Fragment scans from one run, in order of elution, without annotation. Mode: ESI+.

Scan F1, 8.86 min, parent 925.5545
mass = { 217.1711, 226.9517, 291.1916, 389.2963, 547.4006, 562.4540, 596.2126, 657.3517, 658.3514, 873.1055, 922.0087, 923.0167, 924.0266, 925.5527 };
height = { 14, 16, 16, 9, 9, 11, 9, 16, 14, 9, 96, 42, 10, 100 };

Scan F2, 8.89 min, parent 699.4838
mass = { 269.9549, 288.9244, 301.2189, 337.2074, 347.1732, 359.0997, 424.9007, 430.9096, 544.3495, 560.8643, 613.4558, 645.4904, 694.4152, 699.4796 };
height = { 2, 3, 3, 3, 2, 3, 4, 5, 3, 3, 2, 3, 3, 100 };

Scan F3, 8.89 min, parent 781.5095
mass = { 307.1824, 309.1969, 313.2659, 325.2404, 435.1413, 473.3192, 495.2910, 496.3008, 511.2792, 525.2662, 527.2786, 653.3846, 779.4893, 781.5054 };
height = { 7, 8, 9, 10, 9, 7, 28, 12, 7, 11, 8, 23, 52, 100 };

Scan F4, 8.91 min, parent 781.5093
mass = { 153.1311, 350.1827, 495.2865, 527.2858, 601.4313, 602.4470, 621.4722, 625.3320, 653.3790, 717.5162, 777.4605, 778.4773, 779.4872, 781.5043 };
height = { 11, 11, 34, 14, 11, 13, 14, 12, 11, 11, 17, 18, 80, 100 };

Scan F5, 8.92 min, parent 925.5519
mass = { 185.9925, 226.9481, 227.9626, 327.2312, 525.2805, 657.3437, 657.4212, 763.4866, 874.8036, 882.5319, 922.0056, 923.0072, 924.0035, 925.5488 };
height = { 5, 5, 5, 5, 5, 10, 6, 8, 5, 5, 43, 11, 7, 100 };

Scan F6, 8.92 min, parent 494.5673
mass = { 131.0286, 145.0445, 199.1423, 226.9541, 232.2162, 271.3184, 288.9330, 322.2175, 326.2060, 355.0223, 388.3064, 462.8224, 492.3732, 494.5649 };
height = { 8, 12, 11, 10, 12, 11, 9, 8, 10, 10, 10, 10, 10, 100 };

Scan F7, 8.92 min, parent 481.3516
mass = { 97.0267, 97.0522, 287.0641, 321.2108, 331.1600, 345.1359, 346.8796, 357.1367, 380.7586, 432.3260, 479.2852, 479.3401, 479.3837, 481.3507 };
height = { 7, 8, 6, 7, 9, 6, 6, 8, 7, 7, 7, 10, 7, 100 };

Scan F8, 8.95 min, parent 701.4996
mass = { 158.9684, 198.0457, 288.2896, 289.0403, 294.9424, 304.1198, 314.2748, 498.8999, 519.3992, 522.4499, 681.4697, 698.4805, 699.4682, 701.4943 };
height = { 9, 8, 9, 9, 10, 11, 11, 9, 17, 16, 9, 36, 36, 100 };

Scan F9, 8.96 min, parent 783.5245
mass = { 137.1286, 251.1361, 311.2190, 330.2271, 343.2279, 495.2911, 496.2886, 511.2879, 529.2996, 779.4933, 780.4910, 781.5020, 781.7374, 783.5200 };
height = { 8, 8, 10, 8, 8, 37, 8, 8, 10, 30, 34, 87, 8, 100 };

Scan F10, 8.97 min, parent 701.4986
mass = { 109.1023, 158.9691, 226.9525, 377.1952, 430.9130, 519.4034, 520.4023, 522.4429, 533.4510, 687.4682, 698.4725, 698.9911, 699.4822, 701.4943 };
height = { 13, 11, 21, 15, 14, 18, 10, 14, 10, 9, 30, 10, 44, 100 };

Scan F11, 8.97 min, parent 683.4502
mass = { 226.9521, 251.0982, 288.9158, 305.1688, 316.2763, 340.2625, 347.3069, 441.3954, 463.3547, 523.5137, 647.4339, 653.9677, 681.4984, 683.4435 };
height = { 18, 10, 10, 19, 10, 10, 10, 11, 10, 11, 11, 10, 44, 100 };

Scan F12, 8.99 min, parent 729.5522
mass = { 223.2135, 250.1846, 270.2332, 402.1793, 445.2382, 497.3067, 504.2679, 595.3483, 634.3162, 645.5949, 710.3326, 711.3403, 727.4543, 729.5498 };
height = { 3, 3, 3, 3, 3, 3, 3, 3, 5, 3, 5, 5, 19, 100 };

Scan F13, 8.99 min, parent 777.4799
mass = { 116.0510, 334.2466, 397.3289, 398.3332, 399.3339, 456.1771, 495.2927, 496.2985, 497.3109, 511.2812, 523.2534, 755.9561, 775.4822, 777.4745 };
height = { 12, 12, 45, 33, 15, 12, 22, 34, 13, 21, 15, 11, 20, 100 };

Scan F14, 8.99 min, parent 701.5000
mass = { 175.0811, 223.1124, 283.2271, 313.2187, 328.1473, 397.3150, 413.7239, 632.2710, 655.3545, 664.5099, 698.4719, 699.4041, 699.4792, 701.4993 };
height = { 9, 10, 8, 8, 10, 11, 9, 11, 9, 9, 9, 11, 22, 100 };

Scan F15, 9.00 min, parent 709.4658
mass = { 117.0825, 143.1410, 201.0206, 221.1902, 337.1090, 398.3259, 461.2965, 546.7812, 571.3870, 590.4828, 662.9562, 667.4226, 707.6262, 709.4637 };
height = { 5, 4, 5, 3, 5, 5, 4, 4, 5, 4, 4, 7, 5, 100 };

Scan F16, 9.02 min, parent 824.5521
mass = { 200.1623, 227.0565, 228.0081, 258.0106, 281.1673, 325.1435, 347.1843, 360.0986, 397.3639, 807.5009, 808.5416, 821.5022, 821.6137, 824.5462 };
height = { 10, 9, 9, 8, 9, 8, 11, 9, 10, 10, 12, 10, 9, 100 };

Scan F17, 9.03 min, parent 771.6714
mass = { 226.9550, 252.0861, 304.1481, 318.2115, 353.2654, 397.3271, 398.3314, 399.3283, 451.3520, 498.8947, 569.4468, 573.5051, 758.3649, 769.2943 };
height = { 7, 5, 5, 5, 5, 100, 40, 10, 4, 7, 4, 6, 4, 4 };

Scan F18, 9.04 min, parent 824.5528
mass = { 155.0758, 201.1560, 226.9479, 239.2447, 341.1257, 397.3192, 422.2685, 511.2997, 530.2014, 564.4949, 667.4422, 725.2797, 812.4150, 824.5479 };
height = { 8, 9, 9, 8, 8, 13, 8, 8, 8, 11, 9, 10, 9, 100 };

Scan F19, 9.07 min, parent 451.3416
mass = { 109.0088, 147.0798, 211.0905, 284.0986, 315.1554, 320.8659, 323.1552, 367.3383, 381.2921, 381.3193, 393.3201, 420.2957, 448.2923, 451.3394 };
height = { 7, 6, 6, 6, 7, 7, 8, 6, 12, 6, 6, 6, 6, 100 };

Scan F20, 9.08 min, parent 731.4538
mass = { 133.0736, 155.0660, 171.1038, 263.1577, 273.2482, 287.1494, 346.1064, 422.3546, 423.3391, 635.2471, 707.6368, 727.4641, 729.4663, 731.4465 };
height = { 11, 16, 13, 10, 11, 11, 11, 11, 28, 12, 16, 19, 18, 100 };

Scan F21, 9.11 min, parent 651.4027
mass = { 158.9643, 159.9668, 226.9565, 265.9645, 373.2173, 574.3979, 615.4260, 616.4222, 617.4261, 617.6739, 631.3812, 648.5291, 649.2879, 651.3967 };
height = { 9, 8, 16, 9, 8, 8, 95, 52, 20, 8, 9, 9, 8, 100 };

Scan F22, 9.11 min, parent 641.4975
mass = { 111.0402, 158.9740, 244.0186, 292.1899, 332.2917, 333.2952, 437.1622, 465.3410, 560.0173, 569.3102, 606.8890, 638.6030, 639.4072, 641.4974 };
height = { 6, 8, 6, 6, 6, 6, 7, 6, 6, 6, 6, 7, 23, 100 };

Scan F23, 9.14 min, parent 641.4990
mass = { 117.0868, 241.1512, 271.0846, 311.2646, 319.0966, 360.8031, 402.9502, 465.3580, 474.2096, 561.2704, 597.2864, 638.5009, 639.4092, 641.4956 };
height = { 3, 3, 3, 3, 3, 3, 3, 4, 4, 3, 4, 5, 13, 100 };

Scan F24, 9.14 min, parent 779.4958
mass = { 126.0538, 289.1844, 311.2602, 469.2824, 495.2967, 497.2981, 527.2737, 551.2934, 552.2806, 557.2181, 641.4973, 777.4771, 777.5682, 779.4879 };
height = { 7, 7, 11, 9, 7, 6, 7, 10, 10, 7, 6, 11, 7, 100 };

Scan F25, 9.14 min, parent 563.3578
mass = { 193.1919, 226.9498, 254.2430, 281.1744, 287.1731, 319.1169, 345.2850, 362.9408, 371.3284, 378.1818, 433.3229, 463.2523, 530.3074, 563.3539 };
height = { 11, 8, 7, 7, 7, 12, 7, 10, 7, 8, 10, 7, 7, 100 };

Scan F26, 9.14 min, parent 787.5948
mass = { 145.1049, 163.1160, 216.1138, 325.2373, 457.2661, 577.4783, 586.3361, 588.4970, 653.4136, 766.3285, 783.5114, 784.5248, 785.5072, 787.5898 };
height = { 5, 5, 6, 5, 5, 6, 7, 5, 7, 5, 7, 12, 8, 100 };

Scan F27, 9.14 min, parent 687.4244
mass = { 145.0498, 167.1028, 215.9764, 255.2182, 412.3772, 429.2542, 447.2986, 562.4734, 615.4300, 671.4595, 683.4301, 684.4307, 685.4623, 687.4246 };
height = { 10, 9, 10, 9, 10, 9, 9, 11, 9, 9, 9, 14, 18, 100 };

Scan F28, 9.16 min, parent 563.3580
mass = { 197.1903, 209.0569, 226.9526, 247.0498, 250.2446, 319.1128, 407.3478, 476.7832, 495.3320, 515.3134, 531.3196, 540.8549, 561.3987, 563.3542 };
height = { 5, 6, 10, 5, 6, 11, 6, 5, 6, 7, 9, 5, 10, 100 };

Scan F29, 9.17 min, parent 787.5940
mass = { 131.0906, 159.0317, 257.2508, 278.0993, 369.2674, 427.7917, 441.7597, 591.9204, 605.4188, 650.5273, 783.5154, 784.5402, 784.9969, 787.5900 };
height = { 3, 3, 3, 3, 4, 3, 3, 3, 3, 3, 5, 6, 3, 100 };

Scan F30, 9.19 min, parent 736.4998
mass = { 200.1640, 226.9461, 273.0874, 283.1672, 288.9264, 310.9337, 311.2600, 389.2578, 418.2789, 467.2691, 527.2324, 574.9468, 733.5059, 736.4958 };
height = { 3, 3, 4, 3, 3, 3, 6, 3, 3, 5, 3, 4, 3, 100 };

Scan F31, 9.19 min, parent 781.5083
mass = { 226.9431, 281.1046, 495.2884, 496.2968, 497.3077, 511.2902, 523.2573, 527.2770, 528.2867, 552.2779, 777.4710, 778.4796, 779.4908, 781.5068 };
height = { 10, 7, 21, 8, 12, 15, 8, 8, 8, 8, 11, 13, 53, 100 };

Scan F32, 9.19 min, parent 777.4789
mass = { 111.1220, 185.0473, 251.2027, 303.0669, 306.2245, 311.2601, 495.2948, 496.2925, 497.2969, 502.3709, 530.2940, 625.3432, 775.4940, 777.4731 };
height = { 15, 14, 15, 15, 14, 26, 59, 17, 21, 13, 14, 30, 13, 100 };

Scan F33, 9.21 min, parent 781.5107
mass = { 226.9469, 309.2068, 311.2569, 313.2660, 371.1305, 469.2820, 495.2888, 497.3112, 625.3527, 777.4808, 778.4794, 779.4912, 779.6063, 781.5035 };
height = { 4, 5, 5, 6, 5, 6, 15, 10, 6, 8, 10, 86, 5, 100 };

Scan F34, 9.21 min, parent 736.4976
mass = { 149.0997, 177.1360, 211.2380, 227.9513, 247.1702, 286.2462, 291.1801, 311.2568, 459.1106, 467.2648, 511.0256, 533.3088, 733.5469, 736.4972 };
height = { 8, 9, 9, 9, 9, 8, 9, 13, 8, 22, 9, 8, 10, 100 };

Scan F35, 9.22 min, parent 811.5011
mass = { 160.1253, 226.9503, 243.0276, 360.0775, 519.2938, 520.2963, 533.2626, 534.2861, 536.0193, 765.3203, 807.5164, 808.5145, 809.5258, 811.4938 };
height = { 7, 12, 7, 9, 14, 10, 8, 7, 7, 7, 15, 9, 19, 100 };

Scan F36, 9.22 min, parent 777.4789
mass = { 97.0329, 146.9881, 159.1181, 219.2262, 243.8940, 311.2514, 469.2727, 470.2790, 495.2955, 496.2968, 551.2969, 625.3663, 653.3652, 777.4765 };
height = { 25, 23, 23, 23, 30, 23, 100, 56, 74, 39, 31, 42, 30, 88 };

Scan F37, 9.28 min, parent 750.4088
mass = { 204.0570, 226.9698, 288.0573, 288.9295, 339.2099, 385.2379, 497.3157, 604.4346, 687.4269, 693.3404, 709.3799, 710.3842, 711.3776, 712.3796 };
height = { 8, 10, 8, 15, 8, 10, 9, 8, 8, 14, 100, 38, 40, 14 };

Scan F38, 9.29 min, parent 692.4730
mass = { 238.2564, 244.2292, 252.2659, 267.0948, 270.2771, 438.2831, 495.2802, 496.4746, 497.4742, 514.4813, 515.4839, 516.4879, 690.5126, 692.4693 };
height = { 4, 4, 5, 3, 3, 5, 3, 12, 5, 18, 11, 3, 11, 100 };

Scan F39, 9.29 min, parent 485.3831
mass = { 123.1214, 124.0773, 214.1141, 227.0536, 253.1523, 255.2879, 265.0950, 307.1581, 337.7340, 436.7538, 482.2855, 482.5139, 483.3944, 485.3806 };
height = { 9, 6, 9, 7, 7, 8, 7, 6, 7, 6, 9, 11, 6, 100 };

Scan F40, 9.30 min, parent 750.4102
mass = { 265.1760, 283.1566, 315.1906, 413.2704, 466.2595, 590.3760, 661.4758, 693.3438, 709.3779, 710.3848, 711.3761, 712.3762, 713.3877, 748.4907 };
height = { 11, 11, 10, 11, 11, 11, 10, 11, 100, 28, 44, 22, 12, 15 };

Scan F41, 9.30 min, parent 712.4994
mass = { 220.9386, 228.1616, 337.3135, 357.3294, 536.4647, 537.4689, 538.4752, 578.4763, 584.3613, 633.4172, 695.9005, 709.3900, 710.6675, 712.4932 };
height = { 4, 3, 3, 4, 32, 17, 3, 6, 3, 3, 3, 4, 8, 100 };

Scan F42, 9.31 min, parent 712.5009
mass = { 155.1376, 219.1817, 301.1012, 311.2733, 527.3999, 530.4620, 536.4623, 537.4709, 578.4695, 693.4963, 709.4693, 710.3648, 710.6652, 712.4953 };
height = { 2, 2, 2, 3, 2, 2, 24, 5, 3, 2, 2, 2, 5, 100 };

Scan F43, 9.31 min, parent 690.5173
mass = { 244.2259, 252.2666, 253.2709, 256.2633, 270.2779, 271.2755, 478.4510, 496.4715, 497.4760, 514.4827, 515.4820, 516.4909, 672.5031, 690.5141 };
height = { 13, 17, 8, 6, 26, 5, 10, 55, 19, 100, 24, 6, 8, 27 };

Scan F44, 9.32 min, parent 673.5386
mass = { 126.0518, 144.0636, 213.2150, 338.2602, 350.2664, 371.2234, 394.1369, 398.2897, 398.8965, 655.5242, 656.5255, 657.5315, 671.3368, 673.5303 };
height = { 15, 17, 11, 25, 15, 11, 11, 13, 15, 100, 72, 20, 11, 84 };

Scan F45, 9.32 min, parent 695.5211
mass = { 239.1460, 252.2686, 254.2837, 271.2797, 438.2744, 480.4643, 497.4750, 514.4879, 515.4874, 516.4882, 584.4520, 692.4656, 693.4760, 695.5187 };
height = { 7, 10, 12, 19, 11, 11, 24, 9, 15, 18, 8, 13, 16, 100 };

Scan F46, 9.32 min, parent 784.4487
mass = { 226.9518, 322.1786, 343.2312, 387.2488, 495.2882, 496.2963, 527.2840, 579.3466, 580.3541, 581.3502, 780.4861, 781.5092, 782.5072, 784.4413 };
height = { 15, 11, 11, 13, 18, 13, 14, 89, 26, 12, 15, 96, 31, 100 };

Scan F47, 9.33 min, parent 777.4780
mass = { 156.1134, 239.1921, 305.1703, 314.2722, 327.8260, 343.2328, 475.3144, 495.2928, 496.2919, 497.2988, 523.2706, 524.2480, 774.4572, 777.4727 };
height = { 9, 8, 13, 8, 9, 10, 9, 57, 9, 9, 11, 14, 11, 100 };

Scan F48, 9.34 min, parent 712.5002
mass = { 226.9518, 241.2743, 536.4617, 537.4667, 538.4654, 549.4535, 578.4706, 596.3772, 617.5238, 692.4818, 709.4622, 709.4777, 710.6617, 712.4965 };
height = { 5, 2, 20, 5, 4, 2, 2, 2, 3, 3, 2, 2, 6, 100 };

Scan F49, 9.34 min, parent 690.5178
mass = { 238.2542, 240.2669, 244.2251, 252.2682, 270.2774, 288.2863, 496.4722, 497.4708, 498.4716, 514.4833, 515.4810, 516.4913, 672.5023, 690.5192 };
height = { 7, 11, 7, 27, 36, 10, 55, 21, 15, 100, 52, 14, 13, 23 };

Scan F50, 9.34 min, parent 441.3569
mass = { 115.0368, 158.9661, 195.2105, 229.2177, 238.9059, 245.1509, 295.2144, 306.8892, 388.0050, 395.8140, 438.2331, 439.2649, 439.4151, 441.3518 };
height = { 5, 4, 5, 5, 4, 5, 6, 5, 7, 6, 5, 6, 5, 100 };

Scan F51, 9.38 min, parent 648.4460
mass = { 90.9878, 105.0679, 158.9587, 186.0147, 226.9457, 229.1969, 267.1729, 307.1581, 327.2392, 380.3248, 615.4293, 642.8438, 645.4470, 648.4429 };
height = { 7, 6, 6, 6, 9, 6, 6, 8, 6, 6, 7, 7, 7, 100 };

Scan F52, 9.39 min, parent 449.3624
mass = { 181.1208, 198.9969, 226.9489, 292.0943, 302.2874, 340.9568, 363.2227, 371.3813, 395.7513, 405.3025, 425.2595, 431.3678, 447.2755, 449.3607 };
height = { 1, 1, 1, 1, 1, 1, 1, 1, 1, 1, 1, 1, 2, 100 };

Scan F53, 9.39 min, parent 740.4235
mass = { 123.0839, 163.1413, 235.2148, 285.2403, 286.2500, 309.2398, 311.2577, 512.2950, 535.3224, 536.3264, 559.4261, 567.2903, 737.5062, 740.4198 };
height = { 8, 9, 8, 13, 10, 14, 10, 8, 100, 29, 22, 10, 11, 45 };

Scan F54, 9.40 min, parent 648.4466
mass = { 158.9739, 196.1742, 238.1594, 253.1777, 254.1477, 296.0807, 303.1739, 384.2162, 442.8561, 452.2324, 583.4189, 645.4514, 646.4673, 648.4413 };
height = { 12, 11, 11, 9, 11, 10, 11, 10, 10, 11, 10, 16, 14, 100 };

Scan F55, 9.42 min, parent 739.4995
mass = { 219.1770, 220.1760, 275.2035, 285.2406, 309.2390, 325.2409, 469.2753, 511.2826, 535.3206, 536.3288, 559.4426, 577.4480, 737.4957, 739.4943 };
height = { 16, 14, 16, 24, 20, 14, 17, 31, 77, 32, 37, 14, 15, 100 };

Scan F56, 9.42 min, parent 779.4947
mass = { 294.9413, 305.1732, 307.1836, 338.9531, 457.7936, 495.2908, 496.2982, 500.4225, 579.3581, 613.4394, 646.8414, 652.8535, 777.4779, 779.4887 };
height = { 12, 24, 16, 14, 13, 15, 31, 12, 19, 12, 17, 12, 72, 100 };

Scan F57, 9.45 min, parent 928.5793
mass = { 216.1427, 217.1411, 218.1401, 351.0704, 397.2212, 399.7480, 589.4719, 713.4498, 714.4410, 739.4907, 740.4474, 883.4683, 925.5793, 928.5768 };
height = { 13, 8, 6, 5, 5, 6, 6, 6, 6, 5, 11, 6, 6, 100 };

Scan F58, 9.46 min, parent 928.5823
mass = { 158.9682, 186.0797, 216.1400, 226.9515, 379.9209, 430.9196, 484.9040, 657.3315, 713.4339, 823.9937, 924.6385, 925.6108, 926.6161, 928.5745 };
height = { 4, 4, 17, 3, 4, 4, 4, 6, 5, 3, 3, 5, 8, 100 };

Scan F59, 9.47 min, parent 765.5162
mass = { 159.0590, 181.0980, 226.9502, 424.8896, 469.2736, 495.2921, 496.2994, 507.4067, 511.2855, 749.5247, 761.4727, 762.4788, 763.4906, 765.5109 };
height = { 8, 9, 9, 8, 10, 40, 15, 11, 17, 8, 25, 65, 49, 100 };

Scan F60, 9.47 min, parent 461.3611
mass = { 139.1472, 172.0656, 221.0982, 226.9575, 257.1322, 264.9231, 269.2000, 270.8515, 307.0846, 329.0813, 385.2307, 425.7844, 459.1654, 461.3583 };
height = { 4, 5, 4, 5, 5, 4, 4, 4, 5, 5, 4, 4, 5, 100 };

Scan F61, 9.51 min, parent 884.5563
mass = { 216.1397, 218.1324, 219.1465, 226.9529, 388.8567, 414.2542, 430.9153, 522.5964, 523.5909, 526.3808, 695.4359, 815.5150, 880.6021, 884.5504 };
height = { 12, 5, 3, 9, 3, 3, 4, 10, 4, 3, 8, 5, 3, 100 };

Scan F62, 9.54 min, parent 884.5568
mass = { 158.9613, 164.9204, 216.1400, 219.1466, 226.9560, 466.1608, 471.1674, 669.4149, 695.4354, 696.4314, 749.4855, 880.6671, 881.5314, 884.5537 };
height = { 6, 4, 9, 4, 5, 4, 4, 5, 16, 7, 4, 5, 7, 100 };

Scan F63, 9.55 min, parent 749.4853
mass = { 217.0568, 226.9487, 275.1583, 281.1041, 497.3137, 656.3366, 683.4312, 694.3400, 709.3799, 710.3831, 711.3801, 712.3801, 747.5127, 749.4841 };
height = { 9, 8, 14, 9, 20, 10, 9, 9, 100, 42, 56, 26, 12, 55 };

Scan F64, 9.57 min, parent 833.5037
mass = { 216.1434, 259.0780, 299.0846, 495.2929, 496.3046, 511.2834, 763.4952, 765.5084, 766.5152, 767.5098, 768.5229, 787.4833, 788.4996, 831.5122 };
height = { 21, 13, 16, 21, 9, 12, 8, 100, 45, 18, 10, 10, 13, 23 };

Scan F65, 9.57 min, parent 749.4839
mass = { 382.2912, 411.3387, 493.2432, 495.2447, 605.1976, 654.3137, 685.5646, 695.3468, 709.3804, 710.3845, 711.3793, 712.3807, 747.4356, 749.4820 };
height = { 7, 10, 11, 7, 9, 7, 7, 11, 100, 32, 56, 9, 7, 30 };

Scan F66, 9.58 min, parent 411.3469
mass = { 105.0658, 122.0637, 147.8531, 153.0896, 158.9637, 209.0538, 212.0572, 251.2022, 339.1216, 370.2160, 389.2335, 408.4617, 409.3256, 411.3439 };
height = { 8, 8, 7, 7, 9, 8, 7, 8, 8, 8, 11, 9, 8, 100 };

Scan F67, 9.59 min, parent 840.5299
mass = { 216.1429, 217.1437, 218.1389, 226.9500, 402.1548, 462.2566, 625.3914, 634.8747, 651.4011, 652.4075, 836.5627, 837.5133, 838.9736, 840.5242 };
height = { 7, 4, 5, 4, 3, 3, 9, 4, 11, 4, 3, 3, 3, 100 };

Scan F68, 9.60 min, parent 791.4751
mass = { 82.1143, 305.0755, 305.2054, 335.2565, 405.3541, 489.2471, 490.2497, 543.2979, 544.3018, 709.3894, 787.5013, 788.5008, 789.4865, 791.4682 };
height = { 9, 8, 8, 11, 8, 37, 23, 34, 11, 9, 13, 13, 21, 100 };

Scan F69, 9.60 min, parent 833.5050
mass = { 69.0360, 216.1402, 217.1418, 226.9524, 495.2961, 511.2816, 535.3020, 763.4935, 765.5109, 765.6771, 766.5092, 767.5204, 788.5066, 831.5192 };
height = { 6, 100, 13, 15, 9, 7, 8, 15, 73, 8, 30, 12, 11, 9 };

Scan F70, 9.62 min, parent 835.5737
mass = { 216.1409, 217.1425, 226.9501, 233.1907, 430.9204, 511.2884, 625.3950, 651.4067, 765.5091, 766.5114, 767.5208, 833.4514, 833.5320, 835.5756 };
height = { 100, 11, 12, 9, 8, 10, 8, 7, 46, 20, 14, 8, 9, 16 };

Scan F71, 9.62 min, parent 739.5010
mass = { 123.0993, 124.0861, 185.0441, 309.2377, 325.2367, 469.2766, 470.2843, 511.2140, 511.2891, 561.4537, 562.4586, 649.4861, 737.4869, 739.4955 };
height = { 10, 10, 10, 14, 22, 23, 12, 10, 22, 25, 10, 10, 35, 100 };

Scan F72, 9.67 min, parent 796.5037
mass = { 180.0508, 216.1411, 217.0890, 359.0658, 422.2561, 581.3620, 583.3765, 607.3795, 608.3992, 736.5118, 793.5031, 793.8812, 794.5310, 796.4998 };
height = { 2, 6, 2, 2, 2, 13, 3, 25, 6, 3, 2, 3, 3, 100 };

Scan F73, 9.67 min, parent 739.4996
mass = { 217.1945, 223.2044, 285.2401, 309.2423, 311.2585, 399.2669, 469.2787, 470.2823, 509.2710, 511.2808, 512.2944, 561.4565, 737.4774, 739.4935 };
height = { 12, 11, 10, 12, 17, 11, 15, 14, 14, 26, 13, 10, 53, 100 };

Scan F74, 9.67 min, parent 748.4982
mass = { 226.9426, 260.0575, 312.2611, 453.1848, 576.3685, 695.3531, 709.3783, 710.3849, 711.3807, 712.3810, 730.4797, 743.4927, 746.4689, 748.4977 };
height = { 9, 7, 8, 8, 7, 7, 100, 40, 40, 15, 11, 9, 11, 73 };

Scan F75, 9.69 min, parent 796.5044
mass = { 216.1408, 217.1438, 218.1365, 219.1480, 581.3671, 582.3674, 583.3758, 607.3804, 608.3854, 660.7843, 728.4673, 793.5427, 794.5580, 796.4998 };
height = { 5, 4, 1, 1, 5, 3, 1, 7, 3, 1, 1, 2, 1, 100 };

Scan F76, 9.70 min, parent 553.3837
mass = { 139.0720, 144.9369, 159.1418, 177.1118, 204.0623, 419.2430, 468.2251, 509.5411, 515.4479, 521.8159, 534.9131, 550.6019, 551.3503, 553.3807 };
height = { 6, 5, 5, 6, 6, 7, 5, 6, 5, 6, 6, 6, 22, 100 };

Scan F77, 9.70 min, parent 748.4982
mass = { 173.0983, 221.0064, 226.9508, 237.2263, 329.2545, 494.5669, 679.0657, 680.5239, 693.3430, 694.3590, 709.3771, 710.3846, 711.3795, 712.3897 };
height = { 7, 10, 12, 7, 7, 7, 7, 7, 9, 9, 100, 51, 81, 24 };

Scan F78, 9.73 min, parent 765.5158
mass = { 243.0829, 311.2583, 312.2589, 495.2935, 496.2930, 497.2925, 509.2711, 511.2884, 512.2891, 763.4961, 765.5118 };
height = { 1, 1, 1, 9, 4, 1, 3, 4, 1, 51, 100 };

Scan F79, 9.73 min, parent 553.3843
mass = { 115.1122, 214.1520, 232.1289, 520.3353, 532.4426, 535.4272, 543.3853, 543.8758, 546.0273, 546.2133, 550.6224, 551.3536, 551.8295, 553.3808 };
height = { 3, 3, 2, 2, 2, 2, 2, 2, 2, 2, 4, 12, 3, 100 };

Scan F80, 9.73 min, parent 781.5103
mass = { 313.2728, 357.1570, 401.1484, 457.2146, 495.2898, 497.3154, 567.3191, 568.3152, 609.3605, 639.3752, 665.3849, 777.4528, 779.4757, 781.5068 };
height = { 9, 20, 9, 11, 20, 14, 49, 17, 15, 11, 9, 13, 24, 100 };

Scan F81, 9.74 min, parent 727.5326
mass = { 226.9547, 235.2005, 311.2577, 312.2526, 379.2581, 545.4633, 550.4655, 563.4723, 564.4772, 595.4932, 645.5687, 707.5083, 708.5225, 727.5305 };
height = { 13, 15, 51, 22, 16, 24, 13, 19, 14, 13, 13, 25, 18, 100 };

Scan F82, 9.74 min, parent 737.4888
mass = { 155.1050, 233.1869, 251.1976, 311.2590, 313.2854, 325.2319, 326.2406, 453.2273, 469.2791, 495.2890, 561.4465, 562.4565, 579.4608, 737.4778 };
height = { 8, 11, 10, 27, 8, 21, 8, 8, 10, 8, 100, 23, 28, 23 };

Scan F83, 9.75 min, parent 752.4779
mass = { 216.1407, 217.1447, 218.1403, 537.3386, 538.3444, 563.3558, 564.3591, 709.3807, 710.3849, 711.3785, 712.3828, 713.3796, 749.5205, 752.4738 };
height = { 3, 3, 2, 13, 3, 6, 4, 24, 16, 18, 7, 3, 3, 100 };

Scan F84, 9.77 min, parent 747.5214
mass = { 160.0749, 216.1415, 217.1448, 312.2614, 494.5634, 537.3406, 563.3563, 563.4573, 709.3783, 710.3864, 710.4435, 711.3885, 743.5113, 747.5186 };
height = { 7, 100, 26, 6, 6, 18, 23, 9, 66, 26, 6, 22, 8, 12 };

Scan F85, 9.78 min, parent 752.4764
mass = { 216.1399, 537.3374, 538.3415, 563.3546, 564.3525, 589.4689, 709.3795, 710.3837, 711.3818, 712.3851, 749.4985, 749.5449, 750.5560, 752.4739 };
height = { 2, 7, 3, 6, 5, 2, 22, 18, 20, 9, 2, 2, 2, 100 };

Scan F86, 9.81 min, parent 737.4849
mass = { 127.1121, 155.1438, 223.2061, 237.2211, 311.2576, 312.2609, 325.2377, 469.2763, 509.2678, 510.2742, 561.4484, 562.4581, 579.4609, 737.4792 };
height = { 4, 4, 23, 6, 23, 5, 21, 17, 13, 5, 56, 9, 12, 100 };

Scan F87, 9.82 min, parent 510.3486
mass = { 177.1093, 240.1104, 243.1733, 276.1474, 306.6664, 327.1924, 403.3892, 472.1483, 475.7965, 507.3192, 507.7946, 508.3390, 508.5777, 510.3430 };
height = { 8, 9, 8, 8, 9, 8, 8, 8, 8, 21, 14, 10, 100, 100 };

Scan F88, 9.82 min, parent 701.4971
mass = { 187.0312, 216.1470, 294.9378, 311.2566, 403.1015, 430.9218, 503.3294, 566.8994, 677.4128, 692.9633, 697.4568, 698.4528, 699.4815, 701.4941 };
height = { 11, 9, 10, 11, 9, 10, 9, 12, 9, 9, 13, 10, 29, 100 };

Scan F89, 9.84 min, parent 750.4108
mass = { 161.0659, 163.0700, 342.2624, 453.1678, 523.2265, 537.3370, 587.5069, 709.3801, 710.3827, 711.3788, 712.3746, 747.5350, 748.4986, 748.5358 };
height = { 6, 6, 6, 6, 7, 9, 6, 100, 37, 40, 21, 10, 7, 13 };

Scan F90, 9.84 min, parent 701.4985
mass = { 101.0754, 158.9612, 160.0773, 216.1390, 216.1721, 349.2006, 430.9146, 571.3862, 665.5152, 678.4491, 698.4699, 699.4098, 699.4821, 701.4914 };
height = { 9, 13, 8, 14, 9, 12, 10, 9, 9, 10, 9, 16, 100, 56 };

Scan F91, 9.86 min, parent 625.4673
mass = { 121.0652, 172.0603, 227.1614, 296.1077, 350.1535, 350.2391, 358.9336, 396.1626, 471.3440, 555.7617, 565.3364, 605.4812, 623.3671, 625.4636 };
height = { 7, 6, 8, 6, 6, 6, 6, 6, 6, 7, 6, 10, 6, 100 };

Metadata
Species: Cyanobacteria
MS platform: maXis
Preparation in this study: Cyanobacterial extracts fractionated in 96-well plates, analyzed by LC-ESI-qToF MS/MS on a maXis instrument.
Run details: method: LC-ESI-qToF MS/MS, maXis
Study: Cyanobacteria
MassIVE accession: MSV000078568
